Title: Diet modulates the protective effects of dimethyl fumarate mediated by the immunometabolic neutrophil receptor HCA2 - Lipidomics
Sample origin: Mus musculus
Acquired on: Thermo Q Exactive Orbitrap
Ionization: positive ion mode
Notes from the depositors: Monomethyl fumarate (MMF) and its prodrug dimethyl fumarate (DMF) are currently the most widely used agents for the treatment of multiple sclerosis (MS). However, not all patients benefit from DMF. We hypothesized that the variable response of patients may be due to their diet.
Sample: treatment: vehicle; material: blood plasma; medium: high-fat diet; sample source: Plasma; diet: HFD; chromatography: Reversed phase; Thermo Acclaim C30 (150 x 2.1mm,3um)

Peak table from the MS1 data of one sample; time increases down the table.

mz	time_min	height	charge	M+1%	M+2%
689.1156	3.39	1.0e7	3	91	-
703.7908	3.39	8.2e6	3	97	-
480.3057	3.39	7.1e6	1	25	-
718.4662	3.39	5.2e6	3	142	-
560.3080	3.39	4.6e6	-	-	-
733.1417	3.39	3.9e6	3	128	-
1024.6564	3.39	2.6e6	2	117	-
1053.6771	3.39	2.0e6	1	56	-
892.5358	3.39	2.0e6	2	80	-
879.5715	3.39	1.7e6	2	77	-
636.4182	3.39	1.6e6	3	64	-
902.0851	3.39	1.5e6	2	81	-
914.5489	3.39	1.4e6	-	-	-
923.5969	3.39	1.2e6	2	95	-
884.0210	3.39	1.0e6	2	63	-
1026.1610	3.39	6.9e5	-	-	-
538.3105	3.39	6.9e5	-	-	-
972.6194	3.39	6.7e5	-	-	-
659.7652	3.43	1.1e7	3	116	-
674.4398	3.43	9.6e6	3	113	-
958.6180	3.43	6.6e6	2	108	-
980.6307	3.43	5.5e6	2	124	-
848.5092	3.43	3.1e6	2	83	-
826.4961	3.43	2.9e6	2	77	-
804.4834	3.43	2.5e6	2	64	-
562.3446	3.43	2.5e6	-	-	-
870.5224	3.43	2.3e6	2	87	-
857.5579	3.43	2.0e6	2	95	-
795.9700	3.43	2.0e6	2	76	-
817.9830	3.43	1.8e6	2	85	-
835.5461	3.43	1.8e6	2	108	-
839.9956	3.43	1.7e6	2	69	-
862.0086	3.43	1.6e6	2	58	-
906.0788	3.43	1.5e6	2	74	-
309.2765	3.43	1.3e6	-	-	-
760.4580	3.43	1.1e6	2	52	-
621.7419	3.43	1.1e6	3	120	-
928.0918	3.43	1.0e6	1	65	-
950.1042	3.43	8.5e5	2	116	-
607.4014	3.43	7.2e5	-	-	-
610.3979	3.43	5.9e5	-	-	-
787.4570	3.43	4.1e5	-	-	-
646.7619	3.43	3.7e5	-	-	-
645.0897	3.48	1.1e7	3	107	-
936.6049	3.48	1.0e7	2	98	-
480.3420	3.48	7.8e6	1	27	-
570.3501	3.48	6.6e6	1	39	-
782.4698	3.48	1.6e6	2	82	-
374.3004	3.48	1.5e6	1	27	-
813.5319	3.48	1.5e6	2	89	-
352.3185	3.48	1.5e6	-	-	-
884.0660	3.48	1.5e6	1	71	-
773.9569	3.48	1.4e6	2	84	-
542.3187	3.48	8.1e5	-	-	-
885.5665	3.48	6.9e5	-	-	-
502.3240	3.48	6.6e5	-	-	-
1370.8027	3.48	3.7e5	-	-	-
615.7391	3.53	9.5e6	3	90	-
601.0638	3.53	5.7e6	3	124	-
862.0527	3.53	1.7e6	2	83	-
679.4130	3.53	1.4e6	-	-	-
791.5196	3.53	1.3e6	2	68	-
751.9444	3.53	1.1e6	2	75	-
769.5064	3.53	9.5e5	2	91	-
620.3654	3.53	5.1e5	-	-	-
1326.7769	3.53	4.5e5	-	-	-
890.5628	3.53	4.2e5	2	109	-
595.3882	3.53	3.6e5	3	129	-
869.0515	3.53	2.6e5	2	92	-
581.0484	3.53	2.4e5	-	-	-
586.3885	3.57	3.8e6	3	87	-
818.0268	3.57	2.7e6	2	78	-
598.3833	3.57	2.6e6	1	40	-
840.0391	3.57	2.0e6	1	64	-
445.2664	3.57	1.3e6	-	-	-
747.4941	3.57	6.8e5	2	71	-
1282.7502	3.57	5.4e5	1	85	-
1137.5177	3.57	5.0e5	-	-	-
851.0273	3.57	3.0e5	-	-	-
389.9710	3.57	2.4e5	-	-	-
346.0074	3.57	1.9e5	-	-	-
782.5145	3.62	9.9e6	2	81	-
473.2614	3.62	3.4e6	1	25	-
796.0139	3.62	2.2e6	1	34	-
492.3421	3.62	2.0e6	1	24	-
774.0007	3.62	1.7e6	2	82	-
571.7133	3.62	1.4e6	3	118	-
548.3095	3.62	1.1e6	-	-	-
1238.7244	3.62	6.7e5	1	54	-
1194.6993	3.62	6.4e5	1	50	-
600.3218	3.62	6.4e5	-	-	-
1097.5254	3.62	4.6e5	-	-	-
846.5388	3.62	3.0e5	-	-	-
703.4687	3.62	2.3e5	-	-	-
760.5017	3.67	6.0e6	2	95	-
738.4890	3.67	3.5e6	2	82	-
676.2314	3.67	3.0e6	1	46	13
1125.5190	3.67	1.8e6	1	68	26
751.9885	3.67	1.3e6	2	71	-
657.2000	3.67	8.0e5	-	-	-
557.0379	3.67	6.8e5	3	99	-
684.1611	3.67	6.6e5	-	-	-
1150.6705	3.67	6.2e5	1	55	-
632.1677	3.67	5.5e5	1	46	-
729.9761	3.67	5.1e5	-	-	-
656.1662	3.67	4.4e5	-	-	-
698.2132	3.67	4.3e5	-	-	-
1106.6470	3.67	3.7e5	-	-	-
745.7257	3.67	2.1e5	-	-	-
1370.8921	3.67	2.0e5	-	-	-
536.3688	3.71	5.5e6	1	31	-
530.3558	3.71	3.3e6	1	27	-
716.4761	3.71	1.7e6	2	87	-
614.1786	3.71	1.5e6	1	38	-
601.3323	3.71	1.1e6	-	-	-
471.2825	3.71	1.0e6	-	-	-
558.3505	3.71	9.7e5	-	-	-
623.3139	3.71	9.1e5	-	-	-
694.4631	3.71	9.0e5	2	83	-
672.4497	3.71	4.9e5	-	-	-
929.5882	3.71	3.2e5	-	-	-
554.1737	3.76	5.6e6	1	52	31
371.0996	3.76	5.0e6	-	-	-
355.0682	3.76	2.4e6	-	-	-
583.3218	3.76	1.2e6	-	-	-
299.2566	3.76	3.9e5	-	-	-
666.4311	3.76	3.0e5	-	-	-
574.3846	3.81	1.8e6	1	30	-
870.8870	3.81	7.3e5	-	-	-
478.4370	3.81	6.2e5	-	-	-
871.2220	3.81	4.4e5	-	-	-
1139.5375	3.84	8.4e6	1	79	-
428.3718	3.84	6.1e6	1	27	-
650.4370	3.84	4.0e6	-	-	-
1041.6809	3.84	1.9e6	1	65	-
1067.7005	3.84	1.7e6	1	61	-
1099.6938	3.84	1.3e6	-	-	-
900.2374	3.84	7.2e5	-	-	-
672.4186	3.84	5.9e5	-	-	-
797.5143	3.84	4.8e5	-	-	-
338.3401	3.84	3.4e5	-	-	-
1137.7002	3.88	9.1e6	1	63	-
808.0311	3.88	3.8e6	2	96	-
256.2982	3.88	3.7e5	-	-	-
600.4000	3.93	5.7e6	1	38	-
1103.7055	3.93	3.1e6	1	72	-
842.5293	3.93	8.2e5	-	-	-
524.3046	3.96	3.9e6	-	-	-
1627.0672	3.96	3.4e6	2	144	-
1328.3847	3.96	2.2e6	2	208	-
524.2925	3.96	1.9e6	-	-	-
1066.7045	3.96	1.8e6	2	79	-
1045.7124	3.96	1.5e6	1	60	-
1059.6745	3.96	8.2e5	-	-	-
1855.2553	4.00	1.1e7	1	67	-
2095.4568	4.00	9.2e6	-	-	-
2116.4328	4.00	9.1e6	1	140	-
1085.6862	4.00	8.5e6	1	56	21
1596.0822	4.00	8.3e6	1	31	-
1591.0664	4.00	4.0e6	-	-	-
1074.6898	4.00	3.4e6	2	94	-
341.3029	4.00	3.2e6	1	30	-
261.9290	4.00	3.0e6	-	-	-
1019.7013	4.00	2.7e6	1	62	-
1320.9026	4.00	2.3e6	-	-	-
262.1799	4.00	1.7e6	-	-	-
524.0510	4.00	1.6e6	-	-	-
1340.3846	4.00	1.6e6	-	-	-
447.2847	4.00	1.5e6	-	-	-
1044.7068	4.00	1.1e6	-	-	-
1100.6423	4.00	9.8e5	1	92	-
1058.7204	4.05	4.0e6	2	115	-
1661.0644	4.05	1.9e6	1	102	50
1360.8721	4.05	1.3e6	-	-	-
1636.0615	4.05	1.0e6	-	-	-
1374.8819	4.05	8.4e5	-	-	-
1005.6829	4.09	7.3e6	1	54	-
1137.7004	4.09	5.9e6	-	-	-
1365.8885	4.09	5.8e6	-	-	-
1104.2095	4.09	4.5e6	-	-	-
1095.7291	4.09	4.5e6	1	54	-
1027.6657	4.09	4.2e6	-	-	-
1366.3939	4.09	4.1e6	1	24	-
1321.8584	4.09	2.6e6	-	-	-
1029.6674	4.09	1.2e6	-	-	-
891.3523	4.09	1.1e6	1	36	-
871.5727	4.09	9.4e5	-	-	-
1060.6826	4.09	7.7e5	-	-	-
562.3254	4.14	1.0e7	1	29	9
572.3670	4.14	4.9e6	1	31	-
1049.6502	4.14	1.8e6	1	53	-
513.2944	4.14	1.1e6	-	-	-
784.5774	4.14	7.4e5	-	-	-
614.3392	4.18	4.6e6	-	-	-
526.2875	4.18	9.3e5	-	-	-
682.3271	4.18	9.2e5	-	-	-
465.2335	4.18	7.7e5	-	-	-
913.3359	4.18	6.9e5	-	-	-
628.3559	4.18	5.3e5	1	36	-
521.3432	4.18	4.5e5	-	-	-
